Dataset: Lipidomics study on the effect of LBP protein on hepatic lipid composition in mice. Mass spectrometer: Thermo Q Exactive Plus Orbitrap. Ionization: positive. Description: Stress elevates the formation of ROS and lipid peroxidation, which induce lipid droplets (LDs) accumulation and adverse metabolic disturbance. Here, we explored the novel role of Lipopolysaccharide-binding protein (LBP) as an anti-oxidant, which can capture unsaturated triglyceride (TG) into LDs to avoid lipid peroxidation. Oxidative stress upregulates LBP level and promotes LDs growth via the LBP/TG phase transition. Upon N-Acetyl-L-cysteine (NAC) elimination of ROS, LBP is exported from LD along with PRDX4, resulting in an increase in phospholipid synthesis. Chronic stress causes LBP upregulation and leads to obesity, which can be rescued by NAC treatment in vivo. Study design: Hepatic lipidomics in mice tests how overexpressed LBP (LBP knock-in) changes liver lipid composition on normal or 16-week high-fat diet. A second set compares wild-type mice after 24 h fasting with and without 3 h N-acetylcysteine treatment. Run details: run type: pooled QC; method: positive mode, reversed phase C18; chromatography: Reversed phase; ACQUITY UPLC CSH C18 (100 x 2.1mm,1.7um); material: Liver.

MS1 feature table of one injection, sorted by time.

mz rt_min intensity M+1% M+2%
844.6772 12.88 7.3e6 54 16
830.7078 12.88 6.6e6 49 22
718.5972 12.88 5.4e6 46 -
808.6202 12.88 3.8e6 64 -
619.6199 12.88 1.4e6 - -
1000.7612 12.88 1.3e6 - -
642.6188 12.88 1.1e6 - -
836.6431 12.88 1.1e6 - -
756.6128 12.90 3.0e6 43 73
648.4096 12.90 1.8e6 - -
829.6820 12.90 1.7e6 - -
825.6804 12.90 1.2e6 69 -
834.7133 12.90 1.1e6 - -
580.5641 12.90 1.0e6 - -
255.2100 12.90 1.0e6 - -
818.6610 12.92 4.3e6 53 -
735.7312 12.92 2.7e6 46 -
274.2733 12.92 1.9e6 32 -
721.7167 12.92 1.9e6 49 -
1028.7690 12.92 1.3e6 43 -
926.7441 12.92 1.0e6 - -
707.7015 12.92 9.1e5 - -
358.3669 12.92 8.5e5 - -
870.6922 12.94 3.0e6 53 18
956.7365 12.94 2.7e6 - -
760.6201 12.94 2.7e6 40 -
668.5809 12.94 1.5e6 31 -
782.6289 12.94 1.4e6 56 -
632.6340 12.94 1.3e6 - -
1026.7726 12.94 1.2e6 - -
650.6414 12.94 1.1e6 - -
879.7409 12.94 1.1e6 - -
599.5031 12.94 1.1e6 - -
674.6077 12.94 1.1e6 - -
927.7425 12.94 1.0e6 - -
858.7150 12.94 9.7e5 - -
947.7765 12.94 8.4e5 - -
1216.0640 12.96 9.2e6 77 35
579.5333 12.96 8.1e6 40 -
635.5007 12.96 4.4e6 - -
996.7298 12.96 3.3e6 - -
904.7566 12.96 2.4e6 61 -
886.7461 12.96 1.0e6 - -
960.7609 12.96 9.6e5 87 -
313.2726 12.98 2.7e6 - -
1434.2183 12.98 2.6e6 - -
808.6454 12.98 2.4e6 47 71
1242.0768 12.98 1.1e6 - -
847.7207 13.00 1.7e6 - -
1652.3728 13.00 9.9e5 - -
203.9213 13.02 1.7e7 14 -
782.5668 13.02 1.6e7 56 -
1630.3902 13.02 1.6e7 102 56
787.6654 13.02 1.6e7 48 -
636.5554 13.02 1.5e7 39 -
900.7983 13.02 1.4e7 55 -
806.5702 13.02 1.3e7 46 -
898.7832 13.02 1.2e7 58 -
902.8117 13.02 1.0e7 60 -
634.5394 13.02 1.0e7 35 -
848.7676 13.02 8.7e6 68 -
204.1720 13.02 8.7e6 - -
734.5698 13.02 8.1e6 - -
784.5823 13.02 7.7e6 41 -
896.7701 13.02 6.6e6 - -
850.7795 13.02 6.3e6 57 -
610.5395 13.02 5.8e6 40 -
658.5409 13.02 5.6e6 - -
808.5823 13.02 5.6e6 52 -
204.1781 13.02 5.4e6 - -
922.7833 13.02 4.7e6 57 -
764.5232 13.02 4.7e6 78 72
846.7512 13.02 4.5e6 - -
684.5571 13.02 4.3e6 46 -
924.7998 13.02 4.1e6 45 -
682.5407 13.02 3.5e6 - -
740.5227 13.02 3.1e6 - -
926.8134 13.02 2.1e6 - -
928.8293 13.02 2.1e6 - -
1653.3775 13.02 1.6e6 - -
601.5181 13.02 1.6e6 - -
575.5021 13.02 1.5e6 - -
759.6315 13.02 1.5e6 - -
906.8423 13.02 1.1e6 - -
756.5532 13.02 1.0e6 - -
708.5111 13.02 8.5e5 - -
203.9274 13.04 1.1e7 13 -
894.6926 13.04 7.5e6 61 16
853.6545 13.04 4.6e6 58 -
690.6017 13.04 1.9e6 41 -
645.4872 13.04 1.4e6 55 -
535.3776 13.04 1.4e6 - -
467.3146 13.04 1.4e6 - -
509.3614 13.04 1.3e6 - -
455.3144 13.04 1.0e6 - -
772.6224 13.06 1.6e7 58 16
749.5462 13.06 1.1e7 54 13
339.2884 13.06 5.6e6 28 -
605.5485 13.06 5.1e6 36 -
367.3195 13.06 2.5e6 - -
631.5638 13.06 2.4e6 41 -
816.7722 13.06 2.1e6 - -
1460.2298 13.06 2.1e6 81 -
771.6044 13.06 1.8e6 - -
577.4230 13.06 1.7e6 - -
399.2518 13.06 1.4e6 - -
1245.0259 13.06 1.0e6 192 -
671.5583 13.08 7.5e6 37 14
341.3042 13.08 4.4e6 26 -
661.5160 13.08 4.2e6 56 -
1268.0928 13.08 3.1e6 81 -
1018.7376 13.08 1.7e6 53 -
687.5324 13.08 1.6e6 - -
806.6839 13.08 1.1e6 - -
623.5609 13.08 1.1e6 - -
1294.1083 13.08 9.6e5 100 -
694.5970 13.10 1.6e7 51 15
828.6895 13.10 1.1e7 65 18
810.6805 13.10 3.8e6 51 -
699.5525 13.10 1.9e6 - -
937.7648 13.10 8.7e5 - -
722.6279 13.12 4.4e6 51 -
850.6704 13.12 1.9e6 50 -
720.6129 13.14 7.3e6 55 -
748.6442 13.14 3.2e6 44 14
902.7428 13.14 2.4e6 - -
905.8341 13.14 1.8e6 - -
780.5497 13.14 1.4e6 - -
930.8437 13.14 9.3e5 - -
1034.7573 13.14 8.6e5 97 -
870.7521 13.14 8.5e5 - -
644.5950 13.16 1.7e6 - -
725.5692 13.16 1.7e6 - -
610.6129 13.16 9.5e5 - -
916.7555 13.16 9.4e5 - -
907.6967 13.16 9.4e5 - -
928.7578 13.18 4.4e6 66 -
956.7888 13.18 2.7e6 66 37
933.7130 13.18 1.8e6 - -
580.6021 13.18 1.5e6 - -
697.5726 13.18 1.1e6 - -
620.5971 13.18 9.5e5 - -
638.6075 13.18 9.2e5 - -
836.7305 13.20 1.6e6 57 -
854.6901 13.20 1.4e6 55 -
882.7162 13.20 1.1e6 51 -
864.7621 13.20 1.1e6 - -
870.6924 13.22 7.0e6 53 17
692.6179 13.22 6.9e6 52 -
812.6970 13.22 3.6e6 - -
952.7580 13.22 1.4e6 - -
926.7434 13.22 1.2e6 - -
932.7863 13.22 1.1e6 - -
910.6888 13.22 1.0e6 - -
693.6887 13.24 1.2e7 47 -
612.6074 13.24 9.6e6 48 9
692.6654 13.24 7.4e6 - -
686.5842 13.24 7.3e6 42 13
721.7165 13.24 7.1e6 58 -
706.6807 13.24 4.0e6 59 -
773.6527 13.24 3.1e6 48 25
862.7469 13.24 1.5e6 - -
1019.7437 13.24 1.0e6 - -
264.2679 13.26 7.2e6 16 -
654.6377 13.26 4.5e6 43 -
600.6078 13.26 1.6e6 - -
807.5715 13.28 4.8e6 - -
282.2783 13.28 2.1e6 - -
953.7606 13.28 1.1e6 - -
1292.2142 13.30 1.6e7 101 47
758.6284 13.30 2.2e6 - -
976.7616 13.30 1.3e6 - -
978.7725 13.30 1.1e6 - -
857.7035 13.30 9.0e5 - -
709.7172 13.32 1.2e7 46 13
586.5910 13.32 5.9e6 42 -
695.7006 13.32 4.2e6 50 -
667.6704 13.32 3.3e6 50 -
660.5691 13.32 3.3e6 - -
680.6647 13.32 1.7e6 64 -
802.6291 13.32 1.6e6 - -
666.6501 13.34 4.6e6 - -
808.6991 13.34 1.9e6 - -
852.6464 13.34 1.7e6 - -
718.6339 13.34 9.7e5 - -
770.6264 13.34 9.2e5 - -
780.6695 13.36 1.6e6 65 -
674.6436 13.36 1.6e6 - -
1456.2807 13.36 1.3e6 - -
863.6907 13.36 9.2e5 - -
696.6278 13.39 2.6e6 52 -
226.8109 13.39 1.9e6 45 -
857.7520 13.39 1.2e6 - -
226.5680 13.39 1.1e6 - -
203.1708 13.39 9.1e5 - -
1482.2978 13.39 8.7e5 - -
934.2876 13.41 1.5e7 71 78
933.2680 13.41 9.0e6 - -
900.8007 13.41 9.0e6 57 -
902.8148 13.41 8.6e6 62 -
877.8035 13.41 6.7e6 - -
896.7683 13.41 4.0e6 - -
948.2839 13.41 3.3e6 86 54
922.7812 13.41 3.3e6 - -
764.5724 13.41 3.3e6 65 19
860.6749 13.41 3.3e6 70 -
947.2839 13.41 3.2e6 - -
924.7990 13.41 3.0e6 - -
928.8306 13.41 2.7e6 67 -
926.8135 13.41 2.6e6 60 -
851.7877 13.41 2.0e6 - -
226.5609 13.41 2.0e6 - -
708.5118 13.41 1.6e6 - -
227.0605 13.41 1.6e6 - -
950.8112 13.41 1.5e6 36 -
744.5530 13.41 1.5e6 - -
639.5751 13.41 1.1e6 - -
948.7936 13.41 1.0e6 87 -
226.8181 13.41 1.0e6 - -
807.6890 13.41 9.7e5 - -
762.5913 13.41 9.3e5 - -
603.5353 13.41 9.2e5 - -
611.5433 13.41 8.9e5 - -
916.7918 13.41 8.8e5 67 -
839.6973 13.42 1.3e6 64 -
936.7059 13.42 8.4e5 64 -
626.5905 13.45 2.5e6 48 -
988.7643 13.45 1.8e6 65 -
940.7942 13.47 1.4e6 59 -
763.6628 13.49 8.9e5 - -
880.7009 13.51 2.5e6 58 -
914.7772 13.51 1.7e6 56 -
867.7054 13.51 1.6e6 63 -
863.7494 13.51 1.3e6 - -
824.6524 13.51 9.2e5 - -
874.7836 13.54 1.4e7 53 -
876.7985 13.54 9.5e6 - -
872.7691 13.54 8.3e6 66 -
898.7844 13.54 5.8e6 57 -
735.6316 13.54 4.8e6 55 18
848.7681 13.54 4.8e6 57 -
851.6969 13.54 4.2e6 58 -
764.5212 13.54 4.2e6 - -
850.7832 13.54 3.8e6 - -
713.5677 13.54 3.5e6 54 -
808.6434 13.54 2.3e6 56 -
903.7432 13.54 2.1e6 - -
877.7264 13.54 2.0e6 - -
881.7554 13.54 2.0e6 - -
739.5843 13.54 1.9e6 54 -
846.7534 13.54 1.9e6 63 -
897.7721 13.54 1.8e6 - -
856.7029 13.54 1.8e6 - -
884.7317 13.54 1.8e6 71 -
780.5506 13.54 1.7e6 - -
920.7705 13.54 1.6e6 - -
923.7848 13.54 1.5e6 - -
954.7718 13.54 1.5e6 55 -
907.7752 13.54 1.5e6 - -
880.7473 13.54 1.4e6 - -
901.7266 13.54 1.3e6 - -
804.5496 13.54 1.3e6 - -
927.7426 13.54 1.1e6 - -
832.5804 13.54 9.7e5 - -
734.5719 13.54 9.6e5 - -
577.5178 13.54 9.4e5 - -
889.6900 13.54 8.7e5 56 -
627.5347 13.54 8.7e5 - -
682.5973 13.55 5.0e6 46 -
663.4530 13.55 3.7e6 51 18
641.5107 13.55 2.2e6 - -
268.9416 13.55 2.2e6 - -
615.4950 13.55 1.8e6 33 -
680.4793 13.55 1.7e6 44 -
685.5750 13.55 1.6e6 - -
643.5262 13.55 1.4e6 58 -
959.7281 13.55 1.1e6 - -
639.4950 13.55 1.1e6 - -
525.4656 13.57 1.6e7 39 9
201.1634 13.57 1.5e7 18 -
227.1789 13.57 8.8e6 16 -
659.5583 13.57 8.0e6 46 -
793.6842 13.57 6.8e6 - -
654.6030 13.57 2.2e6 41 -
523.4502 13.57 2.2e6 - -
267.2114 13.57 2.1e6 - -
1072.9086 13.57 1.8e6 - -
569.4556 13.57 1.7e6 55 -
200.1511 13.57 1.5e6 - -
617.5113 13.57 1.2e6 - -
215.1791 13.57 1.1e6 - -
210.1331 13.57 1.0e6 - -
226.1709 13.57 9.9e5 - -
734.6283 13.59 8.9e6 - -
214.1717 13.59 4.7e6 - -
241.1949 13.59 2.3e6 - -
524.4565 13.59 2.3e6 - -
1071.9067 13.59 1.6e6 - -
254.2026 13.59 1.2e6 - -
726.6387 13.59 9.7e5 - -
383.3298 13.59 8.5e5 - -
537.4447 13.61 1.4e6 - -
541.4610 13.61 8.4e5 - -
778.6543 13.63 3.2e6 62 -
391.2833 13.63 1.3e6 - -
942.7228 13.63 1.2e6 - -
700.6232 13.63 1.2e6 56 -
835.6645 13.63 8.7e5 - -
760.6435 13.65 1.5e7 52 16
658.6103 13.65 1.2e7 44 -
694.5972 13.65 4.9e6 52 -
765.6010 13.65 4.0e6 48 -
952.7583 13.65 1.7e6 - -
646.6105 13.68 4.4e6 48 -
910.7490 13.68 3.2e6 59 -
638.6352 13.68 2.6e6 - -
936.7636 13.68 2.5e6 64 -
804.6746 13.68 1.9e6 54 -
1028.7871 13.68 1.7e6 49 89
722.6275 13.68 1.2e6 - -
916.7076 13.68 9.7e5 - -
982.8044 13.70 2.6e6 62 -
879.7423 13.70 2.3e6 - -
720.6129 13.70 2.3e6 37 -
746.6287 13.70 2.1e6 49 -
878.7413 13.70 2.1e6 - -
826.7118 13.70 1.7e6 - -
883.6958 13.70 1.5e6 43 -
1047.8101 13.70 1.1e6 56 -
750.5567 13.70 1.0e6 - -
536.5757 13.70 1.0e6 - -
808.6963 13.70 8.8e5 40 -
987.7628 13.70 8.4e5 - -
891.7027 13.72 1.5e6 58 -
953.7605 13.72 1.1e6 - -
684.6259 13.74 4.5e6 47 -
962.7209 13.74 2.8e6 68 60
886.6901 13.74 2.4e6 62 -
764.5725 13.74 1.8e6 - -
905.8337 13.74 1.0e6 - -
926.8162 13.74 8.7e5 59 -
928.8300 13.74 8.5e5 - -
644.6331 13.76 6.3e6 49 11
763.7639 13.76 1.6e6 62 -
749.7477 13.76 1.4e6 54 -
830.6843 13.76 9.6e5 76 -
668.6539 13.78 8.6e6 55 13
812.6753 13.78 5.9e6 65 -
806.6852 13.78 4.6e6 52 -
789.5986 13.78 2.8e6 59 -
834.7150 13.78 2.2e6 57 -
835.6008 13.78 1.4e6 50 -
1054.8023 13.78 8.5e5 - -
758.6274 13.80 3.8e6 55 -
763.6609 13.80 1.3e6 - -
868.7397 13.80 8.9e5 - -
1294.2297 13.83 1.3e7 87 45
1272.2484 13.83 1.1e7 94 44
600.6074 13.83 3.2e6 50 -
674.5841 13.83 3.1e6 41 17
832.6995 13.83 2.6e6 54 -
264.2680 13.83 1.5e6 - -
944.7367 13.83 1.0e6 - -
301.2250 13.83 9.5e5 - -
726.5979 13.83 8.8e5 - -
1176.8559 13.83 8.4e5 109 -
723.7325 13.85 1.6e7 49 16
904.7577 13.85 1.1e7 59 28
680.6656 13.85 5.4e6 - -
709.7174 13.85 4.9e6 51 -
681.6896 13.85 4.2e6 53 15
960.7637 13.85 4.0e6 60 -
694.6813 13.85 3.4e6 44 10
988.7925 13.85 1.3e6 59 -
932.7863 13.87 5.4e6 64 23
909.7127 13.87 4.1e6 55 -
826.7117 13.87 3.5e6 58 21
925.6863 13.87 1.5e6 54 -
988.8523 13.87 9.9e5 65 -
848.6973 13.87 9.7e5 - -
935.7301 13.89 2.4e6 - -
958.8013 13.89 2.1e6 64 -
863.7494 13.89 1.3e6 - -
854.6843 13.91 9.6e5 - -
831.7281 13.91 8.6e5 - -
846.6925 13.93 2.8e6 53 -
864.7614 13.93 2.7e6 57 26
841.6299 13.93 1.8e6 56 -
892.7913 13.93 1.4e6 52 -
1002.7808 13.93 1.1e6 66 -
696.6127 13.96 6.2e6 48 12
724.6420 13.96 3.2e6 37 -
838.7465 13.96 1.1e6 54 -
701.5681 13.96 1.1e6 44 -
1283.1787 13.96 1.0e6 84 -
607.5653 13.98 9.5e6 45 10
836.6747 13.98 9.3e6 54 25
722.6284 13.98 8.4e6 50 -
482.9527 13.98 5.7e6 65 -
872.7087 13.98 3.8e6 46 -
